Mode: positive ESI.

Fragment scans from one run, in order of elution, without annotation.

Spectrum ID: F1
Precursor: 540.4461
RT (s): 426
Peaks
89.0610=18,99.1157=7,114.1365=4,133.0868=20,177.1124=6,191.1257=5,206.1301=5,207.0334=4,216.1235=5,221.1362=7,
285.2766=8,327.1974=10,329.2986=9,330.3068=5,348.3185=4,396.1902=4,479.3955=9,523.4212=74,523.4951=5,524.4232=29,
531.3400=4,540.4507=100
$$$$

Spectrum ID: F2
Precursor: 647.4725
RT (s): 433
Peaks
116.0710=2,193.0916=4,211.0959=2,212.0231=2,217.0892=2,237.1710=3,247.2395=3,261.1445=2,288.0278=2,325.2120=2,
334.1387=2,438.2352=2,463.3649=2,470.4168=2,484.4002=2,484.8706=3,591.3865=2,609.3411=3,627.0649=3,644.0142=5,
645.4578=5,647.4722=100
$$$$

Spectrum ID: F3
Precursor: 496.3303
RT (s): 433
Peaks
89.0615=7,97.0633=9,99.1176=10,103.0739=8,133.9742=12,165.0495=10,184.0691=8,186.9656=13,243.2027=10,246.9542=7,
250.1213=15,265.0869=9,358.1908=10,365.2483=9,427.2511=7,430.2881=8,479.3850=10,480.3982=8,493.3246=11,494.3579=8,
494.4118=9,496.3240=100
$$$$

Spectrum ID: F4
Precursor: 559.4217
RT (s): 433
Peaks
89.0624=8,162.1120=4,221.1525=4,225.0727=5,237.1716=3,285.2909=5,307.1833=3,337.9771=3,378.8121=3,392.2266=4,
415.2739=5,427.2674=4,429.0576=3,501.0689=4,514.1093=3,520.2366=3,544.8421=3,548.3875=3,557.0602=3,557.3879=7,
557.5098=3,559.4147=100
$$$$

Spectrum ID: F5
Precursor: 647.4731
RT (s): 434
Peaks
175.0952=3,185.0887=2,188.0322=2,305.2351=2,319.0707=2,403.3193=3,407.2180=2,422.0359=2,487.4146=3,493.3284=3,
577.3928=2,578.3219=3,589.1907=2,591.4073=3,630.4780=3,644.0147=5,644.3591=3,645.3240=2,645.4033=3,645.4598=6,
645.5118=2,647.4710=100
$$$$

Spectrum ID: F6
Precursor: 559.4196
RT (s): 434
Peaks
89.0597=4,99.1172=3,133.0912=6,145.1027=3,156.9441=4,182.1273=3,242.8611=4,283.1428=3,333.1917=4,344.2199=4,
352.7298=6,357.1783=3,361.2195=3,450.0668=3,465.2009=3,493.3242=3,521.4301=3,536.3384=3,554.7396=3,555.8545=3,
556.3730=7,559.4214=100
$$$$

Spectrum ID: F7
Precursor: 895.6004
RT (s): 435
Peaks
181.1273=4,205.1940=4,261.0983=5,262.1254=5,278.2164=4,279.0198=4,291.2010=4,381.1853=5,383.2516=4,384.4659=4,
431.9028=4,462.3839=5,575.6542=4,591.5502=5,635.5854=4,639.3758=4,719.4998=6,737.5142=4,779.5564=5,781.5901=4,
859.5804=4,895.6015=100
$$$$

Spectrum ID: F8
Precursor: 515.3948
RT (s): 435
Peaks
89.0633=9,126.0867=11,135.1011=7,169.0842=8,169.1770=11,204.1041=9,249.0480=7,249.1363=8,283.2674=8,301.1595=8,
364.1696=7,369.2972=7,459.2890=7,463.1782=12,470.7717=11,481.3170=9,497.3511=8,512.4370=7,512.8406=12,513.3341=7,
513.3673=8,515.3909=100
$$$$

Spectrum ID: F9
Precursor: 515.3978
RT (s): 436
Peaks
85.0627=3,125.0609=6,133.0889=5,167.0898=3,193.0043=3,198.1790=5,202.1154=4,258.1436=4,258.1686=3,315.2271=3,
321.2310=6,325.2800=4,345.2359=3,474.3513=4,495.3374=3,507.8490=3,513.3620=6,513.4319=3,515.3923=100
$$$$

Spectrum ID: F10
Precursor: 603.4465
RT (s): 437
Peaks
99.0714=3,123.0803=2,166.0890=4,186.1437=3,188.1021=3,227.2487=4,277.0112=2,331.1557=2,332.2253=2,374.1384=3,
413.2859=2,433.2317=2,442.9846=3,489.9009=3,520.2427=2,532.9751=2,577.3621=2,600.3763=6,600.8513=3,601.2994=3,
601.4180=2,603.4438=100
$$$$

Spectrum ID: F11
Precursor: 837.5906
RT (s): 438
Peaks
109.1018=9,163.9305=5,247.1473=3,265.1386=4,295.2500=4,369.2982=3,495.3052=5,551.2667=3,626.1812=3,643.4030=4,
655.5430=5,667.4202=3,667.5172=4,753.5987=3,767.9861=4,779.5392=3,809.1715=4,815.5070=6,829.9323=5,835.5710=7,
835.6753=5,837.5878=100
$$$$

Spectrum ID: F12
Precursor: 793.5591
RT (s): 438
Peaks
111.1263=5,133.0836=4,225.0562=3,228.1327=4,323.0318=5,336.9564=3,389.0830=3,403.1869=4,409.2188=3,409.3071=4,
411.3596=4,510.0193=3,603.0596=4,604.5353=4,622.8901=3,626.3167=6,676.0143=4,747.9445=4,789.5300=4,790.5415=5,
791.5495=4,793.5686=100
$$$$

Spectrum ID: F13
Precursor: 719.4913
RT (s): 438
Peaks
145.0287=2,183.2206=2,199.0858=2,233.0829=2,243.1468=3,260.9506=2,276.1626=2,279.9570=2,283.2627=3,284.2744=2,
326.8536=2,400.1166=2,411.3832=2,443.3467=2,463.2653=2,487.3459=2,545.3992=2,589.0968=2,650.8966=2,716.4680=4,
717.4405=3,719.4907=100
$$$$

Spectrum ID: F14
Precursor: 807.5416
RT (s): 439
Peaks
148.1236=3,227.1442=4,238.1279=3,259.0730=3,263.2176=4,283.2543=5,284.2640=3,389.2237=4,412.2417=3,444.9109=3,
620.5489=3,636.4761=3,660.3351=4,691.3729=3,691.4219=5,753.3431=3,792.5465=3,803.4844=4,804.5490=4,805.5440=6,
806.0224=7,807.5449=100
$$$$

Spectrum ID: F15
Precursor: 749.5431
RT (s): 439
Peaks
132.0556=3,164.9895=5,173.1266=6,190.1406=4,209.0743=4,282.9501=3,353.0219=5,438.2980=4,472.2323=3,475.3152=3,
493.3436=4,521.2590=3,571.3344=3,690.4750=3,700.3175=5,710.4238=4,735.5010=5,745.4726=4,745.9908=4,747.4842=6,
747.5321=5,749.5408=100
$$$$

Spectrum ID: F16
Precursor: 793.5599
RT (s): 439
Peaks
97.1019=4,99.0434=5,207.0553=5,239.2172=3,326.2110=3,415.2154=4,420.2267=3,423.3189=5,443.3047=3,486.3318=4,
497.3613=3,577.3484=4,604.5345=5,605.5346=4,617.2509=3,756.4793=3,769.1318=6,770.9643=5,781.8497=4,789.6079=6,
791.5639=4,793.5600=100
$$$$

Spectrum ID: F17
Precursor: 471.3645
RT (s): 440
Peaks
127.1139=6,128.0658=4,129.0882=4,135.1145=3,212.9202=4,265.1438=5,269.0263=3,291.1593=7,292.0515=3,305.0036=8,
309.2814=4,360.9267=3,396.9861=3,398.9892=3,412.3437=3,425.1609=4,435.3125=5,468.3731=5,471.3652=100
$$$$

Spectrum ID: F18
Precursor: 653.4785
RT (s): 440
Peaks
172.0330=6,175.0955=6,177.1171=7,182.0571=9,184.0730=9,193.1406=7,227.1817=6,283.2631=100,359.2426=6,376.4532=7,
399.2375=7,537.3299=6,561.3030=6,585.4118=7,596.9424=6,603.2829=7,619.4619=8,633.4897=6,649.5139=6,650.4061=7,
651.4359=9,653.4869=12
$$$$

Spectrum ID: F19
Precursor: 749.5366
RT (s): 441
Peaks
89.0649=3,177.1113=3,185.0766=3,199.1482=3,238.1207=4,247.0915=3,259.1138=5,272.2751=3,306.8787=3,309.2849=4,
401.0392=3,449.2904=3,475.3002=3,487.3854=3,563.5121=3,577.2938=3,665.0191=4,705.3759=3,716.4606=5,745.9835=3,
747.5002=3,749.5392=100
$$$$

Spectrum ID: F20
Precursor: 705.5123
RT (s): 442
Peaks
133.0872=4,189.1091=4,241.1434=4,243.1555=6,262.1163=4,311.2978=4,377.2043=4,390.3489=4,396.2187=4,438.2423=5,
547.6222=4,563.2621=4,613.4033=4,617.3365=4,621.2344=5,644.0013=6,702.2124=5,702.4712=15,703.0908=8,703.3005=7,
703.4583=6,705.5133=100
$$$$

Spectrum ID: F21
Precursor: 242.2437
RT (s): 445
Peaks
84.0807=100,121.1010=30,183.1163=35,192.0227=41,224.2204=39
$$$$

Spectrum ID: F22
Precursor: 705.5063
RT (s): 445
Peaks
177.1147=6,193.1188=5,257.8229=8,282.1137=5,286.2098=4,313.2722=4,315.2035=6,489.3379=5,505.7247=5,540.0201=4,
581.8904=5,644.0068=5,660.7261=6,669.4005=7,681.4102=4,702.4611=7,702.7306=4,702.9265=5,703.3836=7,703.4313=7,
703.5027=9,705.5121=100
$$$$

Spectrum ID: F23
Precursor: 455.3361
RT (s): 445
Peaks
167.0338=3,175.0904=3,184.0710=3,189.1616=3,199.0993=3,203.1744=3,209.1144=3,231.1310=3,284.2550=3,297.2536=2,
384.8958=3,412.0459=4,421.2561=3,452.3040=4,452.7953=5,453.3254=6,455.3338=100
$$$$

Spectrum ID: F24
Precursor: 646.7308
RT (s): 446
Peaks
89.0595=47,97.0581=11,166.0922=12,168.1069=15,254.1421=12,271.1633=17,311.2925=36,321.2347=17,344.2140=15,383.2544=13,
441.3808=13,525.2612=11,527.3481=12,608.7693=12,625.4294=17,626.4241=14,643.4570=22,644.0339=18,644.3907=11,644.4613=14,
644.7491=20,646.7260=100
$$$$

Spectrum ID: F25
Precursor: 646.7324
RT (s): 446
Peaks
99.0451=9,133.0845=9,157.1243=13,161.0784=15,232.1383=10,251.0750=9,254.1347=13,280.1717=18,285.2000=13,311.2987=35,
312.2903=18,455.3698=15,507.0217=12,528.3542=10,538.7124=14,573.3928=11,617.0332=11,625.0377=15,644.4149=17,644.7382=9,
645.0857=19,646.7280=100
$$$$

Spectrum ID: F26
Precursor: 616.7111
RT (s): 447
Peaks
89.0582=25,133.0842=15,212.9164=26,228.9082=14,247.9357=38,268.9222=15,287.9495=16,309.9513=23,311.2917=23,311.9458=15,
331.9552=21,351.9623=14,393.9710=20,475.9990=23,477.9932=17,540.0074=39,558.0177=20,613.3969=42,613.9245=17,614.3635=21,
614.4073=34,616.7119=100
$$$$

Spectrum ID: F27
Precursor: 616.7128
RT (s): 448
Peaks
212.9159=6,227.9298=6,229.9248=8,244.9259=6,245.9367=6,246.9187=17,311.2987=14,343.2433=6,351.9591=8,395.9552=6,
475.9944=14,477.9922=10,540.0100=12,551.4594=5,558.0114=11,591.6083=5,607.3547=5,613.4279=14,613.9064=16,614.4255=6,
615.0642=6,616.7099=100
$$$$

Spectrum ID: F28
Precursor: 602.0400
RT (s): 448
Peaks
133.0872=11,178.1202=4,195.0307=4,210.1214=4,249.1413=4,253.1295=4,254.1480=7,265.1406=5,285.1494=5,309.1744=5,
310.7766=5,311.2968=28,312.2920=8,314.3116=4,421.2390=6,557.0035=5,582.8568=4,587.6909=4,598.8985=6,599.3974=6,
600.3761=9,602.0350=100
$$$$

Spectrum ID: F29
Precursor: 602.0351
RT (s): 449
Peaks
133.0888=5,149.0928=5,166.0936=5,177.1119=4,209.0305=4,232.1256=8,297.0222=5,308.2568=5,311.2946=25,317.1705=4,
337.1208=4,352.1462=4,558.0081=5,562.3502=4,582.8150=4,592.2853=4,598.9001=7,599.4002=6,599.4548=6,599.9175=4,
600.4094=4,602.0350=100
$$$$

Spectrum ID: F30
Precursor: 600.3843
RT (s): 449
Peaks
97.1008=26,133.0876=32,163.0322=27,213.1108=21,281.1609=25,311.2996=75,312.3055=32,350.1938=26,382.2690=22,433.2387=19,
455.3418=33,463.2763=32,505.9490=33,539.2111=27,540.3509=20,569.3596=34,581.4648=22,585.3444=20,595.0248=26,595.3447=21,
597.3978=22,598.3968=100
$$$$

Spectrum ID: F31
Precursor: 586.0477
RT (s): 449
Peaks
99.1177=31,125.1330=26,133.0846=53,166.0909=35,188.0962=54,265.1413=26,277.1635=35,283.2636=38,294.2409=26,311.2920=100,
317.1927=38,323.2621=24,331.1940=26,365.7503=29,369.2850=32,387.7607=29,429.7818=32,431.0351=26,458.9813=30,584.3396=29,
584.3901=46,586.0559=26
$$$$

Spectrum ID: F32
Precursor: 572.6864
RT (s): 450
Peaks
133.0897=6,135.1142=7,147.1176=5,188.1003=6,221.1383=6,265.1556=12,276.1497=6,311.2956=25,312.2819=8,347.1497=9,
349.1881=5,441.9216=6,448.2530=6,531.2991=6,547.2527=6,554.8083=6,565.6984=6,569.3787=13,569.8880=6,570.6670=6,
570.8700=8,572.6859=100
$$$$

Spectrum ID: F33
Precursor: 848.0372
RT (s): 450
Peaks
131.0706=8,133.0869=7,161.0176=8,166.0926=10,218.0990=8,311.2944=19,312.2982=15,411.3538=8,489.2855=7,547.3786=9,
573.0219=10,633.3985=6,672.5515=8,674.5199=10,680.0446=7,725.5451=9,773.9062=7,787.2327=7,836.5787=10,844.6216=7,
846.0788=9,848.0267=100
$$$$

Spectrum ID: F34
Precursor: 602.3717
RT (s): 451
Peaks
119.0850=11,210.1185=11,226.9092=13,239.1822=9,261.1487=8,270.3041=11,286.0837=9,299.1992=9,311.2955=19,312.3017=10,
312.3320=9,352.9991=10,397.9185=12,419.3669=9,432.3325=8,507.4332=8,538.3442=9,580.3349=10,595.0279=13,599.3948=13,
600.3900=13,602.3713=100
$$$$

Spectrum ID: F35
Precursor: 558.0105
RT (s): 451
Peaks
119.0872=10,133.0862=12,135.1159=7,137.1373=7,166.0936=9,196.0803=10,276.1564=19,287.1060=9,302.1694=7,311.2954=15,
312.2872=7,435.2313=8,519.3528=7,525.3030=7,537.2963=7,542.0258=8,554.3723=12,554.8676=7,555.3273=10,555.3951=20,
555.8688=9,558.0099=100
$$$$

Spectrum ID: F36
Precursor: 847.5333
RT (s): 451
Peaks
127.0822=7,144.0777=10,173.1185=6,195.1010=12,221.1522=9,311.2936=26,312.2983=7,333.1905=6,336.1809=8,385.2686=7,
450.3167=7,455.3860=6,466.1512=6,572.3647=8,582.3475=9,642.4246=7,658.3499=7,789.5021=8,803.3721=7,845.0569=15,
845.5596=23,847.5378=100
$$$$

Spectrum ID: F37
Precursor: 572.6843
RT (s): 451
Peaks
87.1061=4,133.0858=6,164.1033=4,177.1144=4,188.1039=7,221.1165=6,265.1441=5,290.1515=5,311.2948=15,354.8023=5,
437.2450=4,465.3566=4,476.9731=4,493.2839=5,544.8060=4,565.6980=4,569.3857=22,569.8766=12,570.0618=4,570.3987=28,
571.0309=17,572.6852=100
$$$$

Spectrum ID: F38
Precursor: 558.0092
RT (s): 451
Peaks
89.0613=5,115.9650=6,117.9600=8,133.0582=7,133.0789=5,144.0823=14,183.1372=5,227.1785=5,235.0242=5,264.9619=5,
306.1476=6,311.2948=30,313.0621=5,431.2839=6,439.9460=5,455.3083=5,481.2417=5,519.0077=6,554.8823=11,555.3614=14,
555.8594=9,558.0083=100
$$$$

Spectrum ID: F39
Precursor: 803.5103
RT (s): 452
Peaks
175.0945=4,178.1133=3,212.9670=4,231.1385=3,237.1539=3,287.1783=4,311.2966=16,312.2951=11,365.2618=4,541.3668=3,
587.1641=3,595.3663=3,613.3787=4,656.7974=3,661.2618=3,731.3940=4,738.6906=4,765.8632=3,801.0141=13,801.5287=12,
801.7247=5,803.5073=100
$$$$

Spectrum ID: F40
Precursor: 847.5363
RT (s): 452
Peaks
89.0706=9,133.0826=8,166.0846=7,170.0893=9,197.1344=7,221.1375=8,274.9803=7,311.2945=23,383.7303=8,460.3170=7,
461.4030=8,482.3467=9,523.3552=6,572.3435=6,602.6115=6,669.4192=7,782.0170=6,811.4800=6,843.5230=7,845.4928=7,
845.5584=17,847.5369=100
$$$$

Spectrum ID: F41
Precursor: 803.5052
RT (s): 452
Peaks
133.0893=3,155.1014=3,177.1144=3,221.1410=3,265.1606=7,293.0144=3,311.2957=23,312.2978=5,323.1884=3,350.1694=2,
399.3509=3,496.3224=3,598.0529=3,619.5337=4,620.6239=3,690.8538=3,746.5554=2,800.4904=4,800.5280=4,801.0344=16,
801.5316=9,803.5046=100
$$$$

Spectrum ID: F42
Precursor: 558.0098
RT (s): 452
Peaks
121.0932=7,145.0503=5,166.0849=5,221.1280=5,254.1365=8,260.8976=6,311.2927=18,312.3016=10,313.2780=5,343.3011=6,
373.0807=6,441.2410=5,517.0238=9,530.0008=9,551.3269=7,554.3682=8,554.8836=8,555.3839=6,555.4214=7,555.8657=10,
556.0009=7,558.0118=100
$$$$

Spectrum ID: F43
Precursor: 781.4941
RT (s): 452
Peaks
133.0842=9,146.0874=4,152.1527=4,161.1203=3,201.1638=5,221.1279=4,271.2621=5,274.1718=4,277.1822=5,311.2421=4,
311.2926=36,312.3047=6,325.1476=4,325.1715=4,669.4298=4,672.1250=5,777.5408=7,778.4976=3,778.5573=7,779.3350=4,
779.5042=10,781.4916=100
$$$$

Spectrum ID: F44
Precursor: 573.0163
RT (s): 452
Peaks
89.0612=25,207.0561=12,264.2009=13,309.1777=14,311.1720=15,311.2930=20,312.2982=16,318.1464=13,326.8517=12,339.2829=12,
372.8661=12,391.1884=12,399.3356=12,417.1831=13,421.2433=12,441.1923=15,467.2984=18,549.6176=16,569.8746=13,570.3909=41,
571.3561=11,573.0159=100
$$$$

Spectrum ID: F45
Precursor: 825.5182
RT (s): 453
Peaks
137.0863=7,144.0776=7,299.3089=8,309.1873=8,311.2950=24,312.2824=8,313.3021=7,331.7007=7,409.2254=7,580.3594=8,
691.0511=10,706.4280=8,719.5592=7,728.1164=11,784.1292=7,815.0291=12,818.1522=13,821.5580=17,822.9174=10,823.0566=11,
823.5426=12,825.5137=100
$$$$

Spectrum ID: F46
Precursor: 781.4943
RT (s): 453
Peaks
131.0936=3,133.0859=7,243.1357=3,289.1993=3,310.2065=3,311.2908=19,312.3050=4,357.3195=3,420.3584=3,532.3264=3,
606.4310=3,645.0094=3,699.1934=4,699.5082=3,770.5052=3,777.4975=6,777.5367=8,778.5469=4,779.0130=18,779.1610=3,
779.5089=12,781.4920=100
$$$$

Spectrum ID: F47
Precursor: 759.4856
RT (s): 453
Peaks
87.0502=7,144.0724=5,155.0976=4,188.1017=4,199.1261=5,221.1401=5,262.2416=4,303.0651=5,311.2938=33,312.2964=14,
345.2519=4,350.1521=5,435.3344=4,443.3921=5,569.9971=4,644.0192=6,715.0729=5,743.0066=4,748.9770=7,756.9835=6,
757.5086=14,759.4839=100
$$$$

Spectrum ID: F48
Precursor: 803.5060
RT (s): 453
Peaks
89.0635=10,133.0812=10,155.1780=6,184.0754=6,221.1414=5,311.2946=35,312.3032=10,461.3866=5,463.2386=6,536.5675=6,
588.3272=5,617.5284=5,703.5059=6,728.7252=5,799.5620=6,799.6014=5,800.4763=5,800.5350=6,800.5873=7,801.0344=18,
801.5263=18,803.5049=100
$$$$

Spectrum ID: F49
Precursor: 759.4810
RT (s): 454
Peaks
89.0583=5,125.0985=3,155.0940=3,195.1666=3,197.0216=3,311.2538=3,311.2966=20,391.1911=3,416.2669=3,438.0585=3,
439.3716=4,473.2933=3,617.8502=4,626.3762=4,684.9037=3,695.8716=5,714.9750=3,741.5665=3,756.9876=14,757.5044=12,
757.5434=5,759.4846=100
$$$$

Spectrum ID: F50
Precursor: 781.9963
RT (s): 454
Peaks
87.0410=6,127.0754=4,133.0874=8,163.1263=4,177.1213=8,183.0611=5,311.2944=46,312.2994=7,315.0210=4,331.1935=5,
377.1962=6,391.3499=4,639.8566=10,669.4985=5,679.4033=5,737.9839=4,771.0115=9,778.5477=8,779.0026=20,779.5277=12,
780.0100=8,781.9960=100
$$$$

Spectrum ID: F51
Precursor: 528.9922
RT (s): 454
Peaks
90.0645=31,119.0807=46,147.1314=29,165.1429=30,182.0989=40,204.8696=22,213.1124=22,217.1887=34,233.0639=40,312.3033=49,
343.3135=25,357.1822=34,374.1407=30,427.2490=33,451.3503=27,468.3540=31,525.3614=29,525.8189=22,526.3655=100,526.6583=40,
527.2743=29,528.9895=62
$$$$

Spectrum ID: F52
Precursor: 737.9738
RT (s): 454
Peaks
80.0551=5,87.0465=4,89.0615=5,116.0778=5,133.0857=4,168.1107=6,175.1049=4,255.0318=5,265.1738=4,311.2945=32,
312.2992=9,313.1201=4,327.2032=4,343.2633=4,431.8205=4,576.9605=4,677.4424=5,679.7642=5,734.5207=6,735.3532=5,
735.4878=11,737.9686=100
$$$$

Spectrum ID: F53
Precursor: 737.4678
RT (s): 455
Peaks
87.0419=3,133.0849=3,208.9585=3,221.1376=6,265.1624=4,291.1826=3,296.1878=4,311.2561=3,311.2932=27,321.7276=4,
332.7565=4,463.0666=3,483.2408=4,483.3626=4,722.8698=4,727.4824=4,733.5002=5,734.4469=4,734.9838=5,735.4811=8,
735.5467=5,737.4673=100
$$$$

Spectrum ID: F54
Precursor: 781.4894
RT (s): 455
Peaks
133.0878=6,149.1226=6,175.0943=6,191.1024=6,251.1810=6,265.1658=8,291.2026=6,310.8365=5,311.2544=7,311.2963=26,
395.2670=6,431.3110=9,454.3477=6,545.3571=7,759.5881=7,771.4366=5,777.5374=8,778.5492=6,778.5828=6,779.0247=6,
779.5283=32,781.4926=100
$$$$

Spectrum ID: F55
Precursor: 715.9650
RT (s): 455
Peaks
89.0605=11,153.0953=14,253.1561=8,255.1115=7,297.1171=10,311.2905=50,312.2987=17,313.2996=7,546.3621=7,582.3423=7,
596.3306=8,613.4271=9,617.9128=10,650.4346=10,658.3325=15,684.1538=8,704.4882=8,712.9850=22,713.4465=17,713.4872=40,
713.9879=13,715.9562=100
$$$$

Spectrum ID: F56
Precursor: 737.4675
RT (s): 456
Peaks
121.0110=3,144.0796=3,153.0852=3,199.1244=6,208.9369=3,253.0926=3,305.0570=3,311.2943=17,312.2962=7,387.3705=2,
407.2482=2,411.3110=3,427.7046=3,545.3458=2,567.2716=3,642.0674=5,700.0605=2,734.5468=4,734.9902=5,735.4703=3,
735.5350=3,737.4671=100
$$$$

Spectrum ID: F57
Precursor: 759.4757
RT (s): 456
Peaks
125.9591=5,150.1337=6,173.0876=6,177.1106=5,177.1544=6,222.0818=6,227.1292=8,234.1496=6,258.1954=6,310.2727=5,
311.2985=22,403.1508=5,406.1655=5,519.2938=5,618.3845=6,654.4249=6,715.9587=5,716.4561=5,727.4210=5,757.0154=11,
757.5170=8,759.4802=100
$$$$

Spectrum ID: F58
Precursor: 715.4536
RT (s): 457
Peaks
135.0792=3,149.0605=3,203.0250=3,213.1322=3,265.1701=4,276.1597=3,283.1562=3,311.2939=15,312.3045=6,329.3091=3,
331.2003=3,339.1614=4,548.3842=3,596.3446=3,685.4628=3,696.8641=3,699.0300=3,704.9501=4,711.9387=3,712.9606=3,
713.4872=7,715.4535=100
$$$$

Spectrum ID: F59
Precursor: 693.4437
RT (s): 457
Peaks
165.1665=5,199.1215=4,232.1351=7,308.1302=5,311.2985=12,311.3362=4,312.3015=6,315.2830=5,331.1270=4,382.6884=5,
409.2926=6,443.3708=4,444.3567=4,447.2738=4,529.3246=4,541.1594=4,689.4702=4,689.5175=8,690.9408=8,690.9760=19,
691.4667=16,693.4404=100
$$$$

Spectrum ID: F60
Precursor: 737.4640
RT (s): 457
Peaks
89.0600=6,123.1083=4,188.1068=5,198.8581=4,206.8927=4,235.1669=5,279.0051=6,287.2113=6,293.1356=5,311.2914=23,
397.1971=4,463.0170=4,488.3345=4,571.0286=6,671.9304=7,704.9407=4,733.5189=10,734.4799=5,734.5316=6,734.9858=7,
735.4826=6,737.4632=100
$$$$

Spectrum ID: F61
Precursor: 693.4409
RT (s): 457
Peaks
101.0604=3,102.0660=3,133.0842=6,177.1128=3,194.1131=3,277.0511=2,311.2931=17,311.7575=3,312.2739=4,312.2967=9,
365.2642=3,421.2444=3,423.2122=3,552.4730=4,633.0882=3,689.4573=3,689.4881=3,690.5136=7,690.9589=9,690.9944=7,
691.4671=13,693.4406=100
$$$$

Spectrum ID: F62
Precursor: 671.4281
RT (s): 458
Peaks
81.0706=6,145.0253=5,145.0471=4,161.1168=4,265.1605=4,271.2068=3,311.2944=37,313.2808=7,329.3004=3,431.2844=4,
442.2786=4,443.0517=5,482.7619=5,488.9935=4,594.1497=4,599.4114=4,615.2482=3,660.4568=4,668.3992=4,668.4733=6,
668.9728=4,671.4240=100
$$$$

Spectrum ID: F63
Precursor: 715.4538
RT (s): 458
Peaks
144.0795=3,177.1116=3,217.1045=5,265.2582=5,301.1766=4,310.7939=3,311.2975=13,343.2458=6,356.9952=3,485.2811=4,
504.4488=3,550.3490=3,553.3256=3,614.9865=3,615.4175=3,671.4198=3,690.4203=3,704.4709=5,712.9809=3,713.3993=3,
713.4733=3,715.4554=100
$$$$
